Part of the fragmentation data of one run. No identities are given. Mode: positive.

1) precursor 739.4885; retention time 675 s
737.4772 100
736.4727 77
679.4348 66
496.3120 66
467.2907 68
447.2748 75
438.2736 81
409.2543 68
175.1265 72
117.0868 98

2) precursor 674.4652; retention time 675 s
651.4014 71
621.3926 72
563.3547 66
505.3157 90
453.2772 63
447.2784 100
419.2445 74
389.2375 67
175.1268 62
117.0866 98

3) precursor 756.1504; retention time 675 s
756.1519 100
737.4763 5
679.4374 6
621.3976 6
563.3568 5
483.2849 6
447.2729 7
175.1257 6
157.1165 5
117.0864 7

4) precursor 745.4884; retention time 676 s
745.4871 100
742.1443 15
741.8118 31
692.4441 12
692.1122 12
496.3119 13
467.2939 11
447.2747 11
438.2741 13
409.2516 13

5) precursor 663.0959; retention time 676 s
663.0958 100
659.9244 4
659.6711 6
491.3013 4
447.2771 5
431.2657 4
402.2454 6
389.2357 5
175.1263 5
117.0869 5

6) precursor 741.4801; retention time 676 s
741.4773 100
737.4752 11
679.4373 10
525.3322 10
496.3139 11
467.2927 14
447.2766 11
438.2719 13
409.2539 11
117.0873 12

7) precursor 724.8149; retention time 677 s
722.4661 32
722.1362 49
721.7964 100
721.4575 51
679.4354 16
677.7714 17
677.4333 17
157.1183 15
117.0872 24
99.0771 17

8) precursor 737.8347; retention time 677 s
736.1328 94
735.8006 72
735.4632 74
679.4372 60
621.3991 58
505.3179 70
447.2743 68
389.2371 58
175.1273 83
117.0869 100

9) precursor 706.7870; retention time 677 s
706.7863 100
681.4164 6
679.4313 7
496.3156 5
468.2810 6
447.2792 9
409.2531 5
175.1275 6
117.0865 9
99.0769 6

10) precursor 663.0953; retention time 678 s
663.0953 100
621.3973 4
563.3572 4
505.3176 4
447.2765 4
433.2643 4
431.2668 4
389.2370 5
175.1278 4
117.0870 5

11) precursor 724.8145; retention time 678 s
722.4634 41
722.1284 55
721.7950 100
721.4613 70
563.3564 30
505.3148 30
447.2758 32
389.2343 39
175.1266 41
117.0875 49

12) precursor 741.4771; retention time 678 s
741.4768 100
737.4768 10
679.4370 9
505.3159 10
467.2918 11
447.2758 10
438.2743 12
409.2524 10
389.2385 10
117.0876 11

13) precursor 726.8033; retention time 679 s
726.8015 100
505.3200 4
468.2821 4
447.2765 7
439.2594 4
438.2706 4
424.2586 4
410.2395 4
409.2505 4
117.0872 5

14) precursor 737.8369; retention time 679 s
736.1385 77
735.7985 70
735.4597 100
621.3989 78
505.3189 86
447.2762 94
438.2729 71
233.1665 70
175.1269 77
117.0872 97

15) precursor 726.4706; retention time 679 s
726.4689 100
679.4370 3
621.3973 3
505.3173 4
497.3063 3
447.2749 3
439.2653 3
409.2526 3
117.0874 4
87.0410 3

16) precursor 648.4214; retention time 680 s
648.4207 100
621.3999 8
505.3189 7
496.3146 5
447.2799 9
438.2740 5
409.2564 7
389.2403 6
380.2330 5
117.0868 4

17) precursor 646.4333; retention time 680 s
644.0836 74
643.7494 85
643.4156 100
621.3954 47
563.3589 42
505.3195 38
447.2781 56
409.2547 36
389.2390 53
380.2352 36

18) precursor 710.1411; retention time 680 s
708.1246 14
707.7883 28
707.4520 82
707.2056 18
707.1216 100
706.9458 13
706.7868 57
621.3967 12
175.1270 17
117.0871 18

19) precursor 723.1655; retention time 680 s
721.4615 92
679.4359 68
563.3584 61
505.3147 59
447.2764 67
439.2645 61
410.2423 75
175.1283 74
157.1171 58
117.0877 100

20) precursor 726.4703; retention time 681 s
726.4698 100
679.4362 3
621.3987 2
563.3615 3
505.3168 3
447.2785 3
439.2650 3
389.2377 3
175.1288 3
117.0878 4

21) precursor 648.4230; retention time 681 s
648.4217 100
621.3964 5
563.3559 6
505.3187 6
467.2951 5
447.2769 8
438.2780 5
409.2536 5
389.2389 5
117.0877 5

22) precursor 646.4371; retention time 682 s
643.7497 83
643.4210 61
621.4016 100
563.3582 60
505.3164 75
447.2785 100
438.2741 88
409.2551 67
389.2386 87
117.0874 72

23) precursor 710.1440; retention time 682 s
707.7880 36
707.4541 100
707.2014 33
707.1227 98
706.7885 71
679.4356 33
621.3979 33
563.3573 31
157.1187 34
117.0877 52

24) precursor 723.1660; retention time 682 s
721.4590 71
721.1252 73
679.4402 52
526.3266 51
505.3178 57
447.2775 63
439.2665 55
438.2709 48
175.1279 70
117.0875 100

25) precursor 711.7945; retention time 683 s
711.7955 100
679.4359 4
637.3941 3
621.3931 3
533.3293 4
447.2797 5
446.2717 4
417.2540 3
175.1277 3
117.0869 4

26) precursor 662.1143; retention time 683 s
621.3969 72
563.3596 77
505.3192 100
491.3056 73
447.2789 83
433.2631 83
431.2655 79
402.2489 77
389.2396 85
117.0871 90

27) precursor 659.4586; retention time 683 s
656.9138 79
656.6683 72
656.4156 77
505.3189 97
491.3033 86
447.2780 100
433.2666 80
431.2664 73
175.1287 70
117.0868 83

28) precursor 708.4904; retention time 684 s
706.7863 100
563.3579 68
505.3191 65
504.3126 56
475.2880 58
447.2799 88
446.2723 61
389.2393 58
175.1277 76
117.0881 88

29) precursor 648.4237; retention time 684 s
648.4236 100
621.3990 6
563.3581 6
505.3200 6
467.2960 4
447.2809 7
438.2758 4
409.2548 5
389.2401 5
117.0879 4

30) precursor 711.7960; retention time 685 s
711.7964 100
679.4412 3
621.3972 3
505.3214 3
447.2795 4
446.2724 4
438.2765 3
417.2521 3
389.2390 3
117.0871 3

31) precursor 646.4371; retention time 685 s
621.4008 82
563.3598 87
505.3190 95
467.2974 50
447.2802 100
438.2764 64
409.2547 78
389.2396 78
380.2365 63
117.0874 66

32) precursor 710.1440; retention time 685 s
707.4521 65
679.4357 75
621.4040 62
563.3586 69
505.3152 63
447.2795 86
446.2721 61
175.1272 65
117.0874 100
99.0768 61

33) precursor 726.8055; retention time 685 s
726.8066 100
679.4351 5
497.3072 7
468.2857 5
467.2961 5
447.2798 5
439.2665 5
438.2766 6
381.2243 5
175.1289 5

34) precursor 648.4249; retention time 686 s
648.4252 100
621.4006 5
563.3599 5
505.3195 5
467.2986 5
447.2812 6
438.2753 5
409.2568 4
389.2405 5
380.2351 4

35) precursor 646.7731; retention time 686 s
621.4018 87
563.3630 75
505.3214 91
467.2974 53
447.2813 100
438.2750 61
409.2546 55
389.2421 79
175.1290 45
117.0877 56

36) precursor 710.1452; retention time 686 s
707.4620 73
679.4396 81
637.3962 68
621.4005 69
563.3605 79
505.3200 100
447.2793 91
417.2545 72
175.1287 78
117.0887 73

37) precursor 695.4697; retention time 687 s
692.7824 66
692.4501 100
692.1208 43
593.3746 39
505.3197 56
447.2816 43
419.2486 57
361.2099 38
175.1279 42
117.0878 65

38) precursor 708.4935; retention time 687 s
706.7870 63
621.4007 68
505.3179 63
463.2731 63
447.2792 67
446.2727 81
417.2532 72
389.2399 74
175.1295 69
117.0872 100

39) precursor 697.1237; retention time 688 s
697.1228 100
679.4439 3
621.4031 3
563.3602 3
505.3215 4
447.2820 5
424.2641 4
419.2513 4
389.2400 4
117.0883 4

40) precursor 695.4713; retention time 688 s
692.4506 87
679.4423 80
563.3607 86
467.3006 80
453.2815 80
447.2818 90
424.2638 100
419.2494 84
389.2408 89
117.0887 100

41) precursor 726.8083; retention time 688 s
726.8074 100
679.4399 5
563.3585 5
505.3195 5
497.3096 5
468.2864 6
438.2779 7
410.2487 6
409.2526 5
389.2406 5

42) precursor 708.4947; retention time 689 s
706.4569 63
695.4398 70
679.4420 67
505.3230 79
447.2785 100
446.2764 78
417.2564 67
409.2567 70
389.2380 67
117.0883 82

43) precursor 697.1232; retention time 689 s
697.1239 100
679.4449 3
621.4019 3
505.3223 3
453.2827 3
447.2799 4
424.2618 3
419.2486 3
389.2414 3
117.0880 4

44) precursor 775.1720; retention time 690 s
775.1708 100
726.4728 4
726.1406 4
512.3162 3
460.2925 3
431.2681 4
175.1283 6
117.0879 5
115.0728 4
99.0776 5

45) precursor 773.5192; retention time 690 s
770.8344 56
770.4972 93
770.1622 79
460.2874 45
186.1206 44
175.1303 78
157.1191 36
117.0878 100
115.0726 34
99.0772 39

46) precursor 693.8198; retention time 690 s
679.4451 64
651.4119 61
621.4012 63
563.3605 64
505.3227 65
482.2989 71
447.2782 100
424.2612 67
419.2506 66
117.0885 76

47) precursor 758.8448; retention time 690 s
756.4940 39
756.1573 73
755.8253 93
755.4901 100
711.7975 27
711.4604 35
505.3205 26
417.2539 27
175.1299 29
117.0871 47

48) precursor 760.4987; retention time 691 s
760.4977 100
712.1326 5
711.8007 3
711.4659 7
505.3181 3
453.2856 3
175.1283 4
157.1185 4
117.0883 4
99.0785 4

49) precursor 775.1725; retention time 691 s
775.1716 100
737.4778 3
563.3611 4
447.2812 4
431.2720 3
389.2420 3
175.1297 5
157.1192 4
117.0876 5
99.0777 5

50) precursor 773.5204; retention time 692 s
770.4965 84
770.1594 78
621.4012 62
563.3633 67
402.2536 48
233.1696 53
175.1296 72
157.1184 100
117.0890 82
115.0731 59

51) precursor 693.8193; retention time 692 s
679.4434 70
621.4006 91
505.3205 77
453.2837 76
447.2818 100
438.2780 71
424.2624 82
419.2513 72
175.1293 74
117.0881 98

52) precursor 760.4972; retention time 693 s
760.4982 100
737.4825 4
563.3593 4
505.3246 4
438.2767 5
389.2427 3
175.1298 3
133.0838 4
117.0877 4
99.0773 4

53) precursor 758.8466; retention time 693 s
756.1594 72
755.8290 74
755.4911 92
737.4838 47
621.3980 47
496.3177 60
467.2959 49
438.2840 65
175.1295 85
117.0879 100

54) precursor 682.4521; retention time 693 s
682.4502 100
679.4413 6
491.3082 4
489.3128 4
447.2820 5
433.2679 4
431.2721 4
389.2397 4
373.2286 4
117.0884 4

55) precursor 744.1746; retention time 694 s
741.4847 55
741.1505 100
740.8141 67
737.4858 26
697.1238 31
679.4398 25
467.3001 27
175.1296 27
117.0883 34
99.0782 29

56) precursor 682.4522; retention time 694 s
682.4518 100
679.4454 5
607.3853 4
505.3223 5
460.2914 4
447.2822 4
438.2792 4
431.2710 4
402.2487 4
117.0888 5

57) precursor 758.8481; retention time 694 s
755.8292 49
755.4935 47
755.1533 42
679.4452 41
563.3611 43
505.3254 41
447.2834 52
409.2558 44
175.1304 47
117.0887 100

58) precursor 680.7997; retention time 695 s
678.4389 55
677.7794 54
665.4320 64
621.4052 56
563.3667 63
505.3248 57
433.2682 57
409.2588 56
389.2434 73
117.0884 100

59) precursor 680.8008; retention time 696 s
621.4060 75
505.3253 76
460.2935 88
447.2840 92
433.2709 81
431.2730 74
389.2452 90
380.2374 73
175.1302 77
117.0887 100

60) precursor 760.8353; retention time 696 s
760.8360 100
737.4850 5
679.4491 5
505.3230 5
467.3019 6
461.2821 5
447.2821 8
409.2584 7
389.2429 6
117.0895 7

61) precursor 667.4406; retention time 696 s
667.4417 100
648.4271 10
648.0973 8
621.4031 6
563.3638 6
505.3235 6
447.2843 9
409.2589 6
389.2444 7
117.0895 6

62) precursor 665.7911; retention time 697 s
663.7740 28
663.4402 81
663.1066 100
662.7723 93
505.3250 19
447.2814 30
409.2638 23
389.2437 19
380.2386 19
117.0887 17

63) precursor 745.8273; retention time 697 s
745.8277 100
737.4896 3
621.4077 3
525.3403 3
467.3028 4
447.2846 4
438.2786 5
389.2437 3
175.1310 4
117.0884 5

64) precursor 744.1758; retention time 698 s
741.1559 85
740.8174 75
737.4896 72
679.4489 70
621.4072 70
467.2985 73
438.2806 94
389.2448 66
157.1199 64
117.0892 100

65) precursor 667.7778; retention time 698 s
667.7784 100
648.0936 7
621.4105 5
505.3253 6
496.3231 7
467.3024 6
447.2823 8
438.2823 7
389.2437 6
380.2377 6

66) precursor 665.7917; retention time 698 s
663.4408 63
663.1068 100
662.7736 99
563.3635 38
505.3239 39
496.3205 41
447.2820 47
409.2621 44
389.2425 41
117.0884 47

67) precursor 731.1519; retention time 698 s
731.1512 100
711.4642 3
682.4578 5
682.1170 5
504.3177 4
438.2830 3
417.2602 4
409.2550 4
389.2427 4
117.0873 3

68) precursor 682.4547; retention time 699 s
682.4542 100
679.4484 4
621.4069 3
607.3929 3
505.3232 3
460.2946 3
447.2874 4
433.2682 3
431.2756 4
117.0894 4

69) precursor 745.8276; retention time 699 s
745.8278 100
737.4896 4
679.4459 4
497.3115 4
468.2924 3
447.2838 4
438.2802 3
389.2425 3
175.1298 4
117.0888 4

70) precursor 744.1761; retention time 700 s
737.4902 88
621.4066 72
563.3650 76
505.3252 64
447.2836 100
409.2590 63
389.2416 66
175.1294 63
157.1194 79
117.0889 100

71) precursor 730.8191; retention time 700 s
730.8187 100
682.7870 4
682.4581 6
679.4519 4
621.4076 3
563.3666 3
533.3365 3
475.2967 4
417.2593 4
117.0890 3

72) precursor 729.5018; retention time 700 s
726.8169 50
726.4811 100
726.1462 56
682.4555 27
679.4464 32
621.4073 27
505.3234 32
175.1306 42
117.0889 42
115.0735 30

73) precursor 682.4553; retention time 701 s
682.4554 100
679.4475 4
665.4325 3
505.3268 3
489.3152 3
460.2957 3
447.2849 3
433.2722 3
431.2715 3
409.2620 3

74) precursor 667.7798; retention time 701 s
667.7805 100
621.4083 4
563.3676 5
505.3254 5
467.3031 5
447.2858 7
438.2825 6
409.2624 5
389.2431 5
117.0894 4

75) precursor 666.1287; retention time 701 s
621.4102 82
563.3698 78
505.3294 82
467.3021 69
447.2864 100
438.2824 61
409.2617 70
389.2458 71
380.2412 57
117.0897 64

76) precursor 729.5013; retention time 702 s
726.8138 56
726.4797 100
726.1438 74
563.3682 57
505.3282 65
389.2453 57
388.2380 59
380.2389 54
175.1313 66
117.0886 73

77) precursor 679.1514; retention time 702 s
665.4355 86
621.4080 98
563.3660 79
505.3280 95
460.2961 84
447.2850 97
433.2720 86
402.2520 95
389.2453 82
117.0890 100

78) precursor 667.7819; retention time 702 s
667.7829 100
621.4095 6
563.3686 5
505.3260 5
467.3053 4
447.2873 6
438.2837 6
409.2636 4
389.2466 5
117.0893 4

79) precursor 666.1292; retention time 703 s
621.4090 71
563.3701 66
505.3257 64
467.3053 60
447.2869 100
438.2830 60
409.2625 56
389.2477 81
380.2420 54
117.0896 44

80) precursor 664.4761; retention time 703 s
621.4124 96
563.3689 75
505.3274 100
496.3232 78
467.3023 78
447.2854 98
438.2841 91
409.2633 72
389.2463 89
380.2429 63

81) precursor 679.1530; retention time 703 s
621.4124 74
549.3545 63
505.3293 68
489.3138 88
460.2958 78
447.2873 100
433.2702 73
431.2730 65
402.2549 81
117.0890 94

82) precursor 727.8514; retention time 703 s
621.4103 74
563.3688 98
505.3290 94
504.3230 77
447.2878 82
438.2821 84
417.2586 79
405.2399 76
175.1307 76
117.0897 100

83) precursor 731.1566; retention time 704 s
731.1564 100
563.3679 3
505.3291 3
504.3203 3
475.3000 3
447.2853 3
446.2820 3
417.2591 3
409.2614 3
117.0897 4

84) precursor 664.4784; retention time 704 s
621.4107 94
563.3710 68
505.3287 88
496.3248 59
467.3032 72
447.2885 100
438.2837 80
409.2637 72
389.2463 76
117.0897 63

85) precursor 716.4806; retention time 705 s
716.4804 100
696.8032 4
668.1210 4
667.7845 6
667.4515 4
482.3105 5
447.2867 4
424.2720 4
389.2488 4
117.0894 5

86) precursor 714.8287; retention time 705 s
712.4753 32
712.1448 70
711.8096 100
711.4724 64
667.7823 37
667.4453 34
563.3657 29
482.3143 30
424.2673 29
117.0901 32

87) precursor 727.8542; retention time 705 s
505.3300 73
504.3215 80
475.3012 75
447.2881 100
446.2819 79
417.2599 73
409.2639 68
389.2476 66
175.1314 64
117.0892 97

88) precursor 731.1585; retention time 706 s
731.1584 100
563.3698 3
533.3417 4
504.3240 3
475.3043 4
447.2874 3
446.2841 4
405.2421 3
389.2460 3
117.0901 4

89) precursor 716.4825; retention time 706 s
716.4833 100
667.4560 3
621.4120 4
482.3099 4
453.2898 4
447.2842 3
438.2836 4
409.2654 3
175.1306 3
117.0909 4

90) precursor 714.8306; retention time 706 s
711.8129 100
711.4720 55
709.4697 62
679.4505 53
667.7852 70
667.4537 66
621.4120 51
447.2872 62
424.2697 59
117.0897 58

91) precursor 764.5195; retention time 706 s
764.5209 100
761.5154 8
761.1803 20
760.8434 32
745.8388 10
745.4958 10
737.4919 7
496.3243 8
467.3085 10
438.2844 10

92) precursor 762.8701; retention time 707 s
761.1794 32
760.8441 66
760.5090 100
760.1758 72
737.4954 9
621.4100 10
467.3055 16
447.2883 12
438.2845 9
409.2665 11

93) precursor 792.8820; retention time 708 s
790.1940 66
789.8638 92
789.5225 95
745.5011 55
716.8193 52
226.9491 61
175.1324 75
157.1194 73
117.0901 100
87.0425 53

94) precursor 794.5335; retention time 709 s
794.5338 100
746.1700 3
745.8348 3
745.5082 4
737.5023 3
447.2901 3
175.1340 5
157.1229 4
117.0899 5
99.0804 3

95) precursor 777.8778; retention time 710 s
775.5212 71
775.1882 100
774.8524 95
731.5023 27
731.1602 47
730.8304 43
504.3243 26
175.1324 27
157.1224 34
117.0902 48

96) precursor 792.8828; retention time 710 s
789.8604 100
789.5302 63
745.8336 61
745.5062 50
186.1248 61
175.1325 79
157.1224 86
117.0909 52
115.0758 47
99.0808 60

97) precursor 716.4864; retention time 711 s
716.4858 100
679.4571 3
621.4125 3
505.3313 3
453.2905 3
447.2907 3
424.2686 3
389.2492 3
175.1320 3
117.0901 3

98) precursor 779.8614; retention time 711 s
779.8620 100
731.1558 6
730.8263 7
525.3560 3
460.3016 4
431.2799 4
175.1331 7
157.1206 3
117.0903 7
99.0794 5

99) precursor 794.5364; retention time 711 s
794.5353 100
716.4823 4
679.4550 3
570.3669 4
505.3342 4
438.2860 4
409.2658 4
175.1343 4
117.0902 7
99.0806 6

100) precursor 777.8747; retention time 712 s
775.5212 91
775.1869 90
774.8611 77
731.1611 77
730.8261 60
431.2816 54
175.1335 100
157.1224 63
117.0902 82
99.0793 54

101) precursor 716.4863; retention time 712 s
716.4865 100
709.4658 3
651.4232 3
505.3337 3
482.3120 3
453.2939 3
447.2889 3
438.2876 3
409.2664 3
117.0909 4

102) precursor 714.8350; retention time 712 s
709.4662 89
679.4578 89
621.4185 91
511.3357 100
482.3161 97
453.2930 99
438.2864 92
424.2720 99
419.2612 94
117.0902 98

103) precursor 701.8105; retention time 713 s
701.8121 100
682.4641 5
682.1298 3
679.4583 4
505.3376 3
438.2826 4
431.2819 4
402.2578 4
226.9527 4
117.0895 4

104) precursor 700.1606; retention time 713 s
697.4763 52
697.1361 100
679.4552 58
491.3156 49
460.3007 71
447.2919 58
433.2751 49
431.2808 48
226.9513 58
117.0901 66

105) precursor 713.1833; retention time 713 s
621.4211 90
511.3350 73
505.3329 69
453.2942 70
447.2905 84
424.2725 100
419.2605 75
395.2516 78
175.1326 78
117.0907 86

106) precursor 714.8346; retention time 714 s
679.4584 63
621.4152 59
511.3339 55
477.3019 56
453.2919 73
447.2916 60
424.2729 66
419.2624 61
409.2658 57
117.0909 100

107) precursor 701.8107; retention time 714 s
701.8121 100
679.4548 3
496.3273 3
489.3159 3
467.3065 4
460.2992 4
431.2786 4
409.2666 3
389.2520 3
117.0912 4

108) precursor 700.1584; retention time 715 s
697.4719 94
697.1475 89
679.4555 90
505.3362 99
491.3176 90
460.3017 82
433.2761 100
351.2220 83
226.9527 78
117.0915 78

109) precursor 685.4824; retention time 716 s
683.4703 13
683.1313 20
682.7997 49
682.4632 100
682.1925 13
682.1319 44
667.4575 18
447.2915 12
409.2675 14
389.2501 13

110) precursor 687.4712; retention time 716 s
687.4708 100
685.7083 14
685.4558 25
685.2093 21
684.9548 16
679.4592 12
667.7867 31
667.4511 30
447.2921 14
438.2881 18

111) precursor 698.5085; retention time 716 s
696.9630 73
696.7120 82
696.4614 100
679.4556 75
563.3788 81
491.3165 76
447.2898 83
433.2756 99
175.1319 79
117.0908 100

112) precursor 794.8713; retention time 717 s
794.8703 100
679.4615 6
541.3422 6
483.3011 5
467.3065 7
425.2592 6
186.1240 6
175.1311 7
173.0978 6
99.0797 7

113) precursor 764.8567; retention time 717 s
764.8564 100
679.4580 6
621.4171 6
525.3514 7
496.3298 6
467.3071 8
447.2915 6
438.2880 7
409.2662 6
380.2454 7

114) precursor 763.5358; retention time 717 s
679.4603 78
563.3756 73
525.3497 69
496.3271 78
467.3099 100
447.2917 85
438.2887 89
409.2677 99
389.2527 79
117.0906 83

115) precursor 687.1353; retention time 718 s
687.1369 100
685.4645 7
685.2091 7
679.4563 6
668.1262 5
667.7857 9
667.4545 12
467.3078 7
447.2907 7
438.2887 6

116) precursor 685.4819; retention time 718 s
683.1332 24
682.8027 48
682.4629 100
682.1297 48
679.4606 23
621.4138 29
563.3757 21
447.2908 21
409.2681 22
389.2501 24

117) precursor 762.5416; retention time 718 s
737.4980 77
621.4161 77
525.3496 88
496.3310 78
467.3080 100
438.2908 92
409.2701 74
380.2469 73
175.1329 82
117.0905 88

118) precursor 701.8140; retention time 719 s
701.8143 100
679.4601 3
665.4445 3
489.3220 3
467.3095 3
460.2980 3
447.2914 3
431.2797 3
409.2669 3
117.0906 3

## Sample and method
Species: Rattus norvegicus
MS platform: impact
Sample: method: C18 reversed-phase UHPLC, positive mode, Bruker maXis Impact; material: cecal content
